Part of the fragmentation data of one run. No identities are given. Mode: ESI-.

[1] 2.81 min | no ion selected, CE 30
strong (>30%): 183.0165 167.0203 96.9688 112.9898 97.0026 140.0130 78.9593 99.0102 96.0185 143.0037 124.0181
medium (5-30%): 75.0117 166.0021 195.0534 165.0056 139.0217 59.0159 108.9026 134.0465 69.0116 71.0213 129.0202

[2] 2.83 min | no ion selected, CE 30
strong (>30%): 167.0217 183.0179 124.0137 112.9942
medium (5-30%): 78.9594 97.0029 99.0076 96.0176 96.9720 59.0157 166.0107 165.0031 140.0125 111.0134 139.0243 134.0430 143.0023 69.0093 75.0138 99.9278 129.0219 318.9716

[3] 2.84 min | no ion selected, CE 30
strong (>30%): 167.0209 183.0150 97.0033 112.9932 99.0114 124.0159 78.9590
medium (5-30%): 96.9677 96.0205 134.0458 140.0139 165.0020 142.9982 59.0136 195.0582 75.0065 129.0158 166.0110 111.0046 168.0164 173.0024 71.0157

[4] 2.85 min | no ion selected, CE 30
strong (>30%): 167.0212 96.9728 183.0178 112.9906 78.9612 59.0175 124.0154
medium (5-30%): 142.9885 195.0530 99.0094 96.0216 134.0435 140.0182 165.0065 97.0028 71.0183 75.0108 87.0055 108.8995 166.0110 69.0101 184.0158

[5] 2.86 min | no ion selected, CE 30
strong (>30%): 78.9599 96.9678 167.0188 112.9895 195.0483 183.0177 59.0144 99.0019 134.0504
medium (5-30%): 97.0013 216.9983 140.0070 166.0152 124.0152 75.0089 141.0077 129.0118 142.9870 107.0329 71.0095 111.0059 172.8301

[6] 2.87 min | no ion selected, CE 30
strong (>30%): 96.9684 78.9565 112.9914 59.0172
medium (5-30%): 195.0519 99.0061 142.9789 183.0106 75.0066 259.0110 110.9014 134.0500 96.0195 129.0280 138.9763 141.0151 160.9745 166.0030 173.0105 217.0049 88.0178 89.0225

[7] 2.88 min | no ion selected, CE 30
strong (>30%): 96.9705 78.9599
medium (5-30%): 259.0229 195.0477 59.0169 134.0457 112.9846 142.9845 183.0149 99.0071 138.9733 167.0253 75.0039 166.0082 198.9955 217.0047
weak (<5%): 141.0158 165.0014 193.0266

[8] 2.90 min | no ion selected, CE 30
strong (>30%): 96.9694 78.9596
medium (5-30%): 259.0211 138.9790 195.0546 112.9881 198.9944
weak (<5%): 59.0156 556.9941

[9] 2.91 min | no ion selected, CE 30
strong (>30%): 96.9700
medium (5-30%): 259.0211 78.9609 138.9836 199.0008 99.0084

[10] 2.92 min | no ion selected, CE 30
strong (>30%): 96.9704 259.0265
medium (5-30%): 78.9600 138.9782 199.0013
weak (<5%): 557.0043 260.0259 519.0582

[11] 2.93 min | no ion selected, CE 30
strong (>30%): 96.9699 259.0214 78.9601
medium (5-30%): 138.9800 556.9988 168.9914 198.9975
weak (<5%): 112.9908 519.0414

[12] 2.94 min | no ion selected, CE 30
strong (>30%): 96.9697 259.0202
medium (5-30%): 78.9611 138.9778 556.9970
weak (<5%): 198.9973 59.0182 168.9923

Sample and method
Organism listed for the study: Drosophila melanogaster
Mass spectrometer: Waters Xevo QTofMS
Sample: genotype: wild-type; straine: w1118; organism: Drosophila melanogaster
Project: Metabolomic analysis of lipt2 mutants in drosophila melanogaster
